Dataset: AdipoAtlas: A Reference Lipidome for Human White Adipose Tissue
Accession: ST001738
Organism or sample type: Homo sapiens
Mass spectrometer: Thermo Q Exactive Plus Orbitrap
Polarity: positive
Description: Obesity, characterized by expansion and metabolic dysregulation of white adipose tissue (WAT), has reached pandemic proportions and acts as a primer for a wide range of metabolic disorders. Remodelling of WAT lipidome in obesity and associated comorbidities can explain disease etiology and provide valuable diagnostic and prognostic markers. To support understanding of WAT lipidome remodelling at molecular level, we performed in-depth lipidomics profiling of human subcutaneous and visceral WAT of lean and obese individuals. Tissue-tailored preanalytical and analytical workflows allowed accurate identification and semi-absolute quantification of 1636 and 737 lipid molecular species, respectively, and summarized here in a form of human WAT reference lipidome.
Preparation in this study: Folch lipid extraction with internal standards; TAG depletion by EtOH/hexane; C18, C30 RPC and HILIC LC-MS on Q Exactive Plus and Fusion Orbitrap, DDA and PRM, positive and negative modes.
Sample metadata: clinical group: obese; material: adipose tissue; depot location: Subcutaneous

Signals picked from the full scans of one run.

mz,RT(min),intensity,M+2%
161.082,0.52,2.6e5,-
177.114,0.52,2.6e5,-
179.129,0.52,2.4e5,-
452.394,0.52,2.3e5,-
492.324,0.53,7.7e5,-
475.297,0.53,5.9e5,-
548.347,0.54,2.4e5,-
158.978,0.56,5.7e5,-
894.755,0.57,4.9e5,-
868.739,0.57,4.1e5,-
861.773,0.57,4.1e5,-
842.723,0.57,4.0e5,-
721.507,0.57,4.0e5,-
906.777,0.57,3.6e5,-
929.836,0.57,3.2e5,-
918.814,0.57,3.0e5,-
889.769,0.57,2.5e5,-
950.817,0.57,3.2e5,-
391.495,0.58,1.1e6,-
498.804,0.58,1.0e6,-
427.265,0.58,9.4e5,-
521.992,0.58,7.5e5,-
736.543,0.58,3.8e5,-
644.562,0.58,3.6e5,-
320.700,0.58,3.6e5,-
423.326,0.59,2.4e6,-
1108.846,0.59,2.2e6,-
564.397,0.59,1.7e6,-
934.641,0.59,1.4e6,24
640.393,0.59,7.4e5,-
428.360,0.60,1.9e6,-
583.378,0.60,1.2e6,-
548.540,0.60,7.9e5,-
516.442,0.61,2.5e6,-
174.957,0.61,2.3e6,-
441.788,0.61,1.5e6,-
436.400,0.61,1.3e6,-
674.463,0.62,2.4e6,-
447.383,0.62,2.1e6,-
386.350,0.62,2.1e6,-
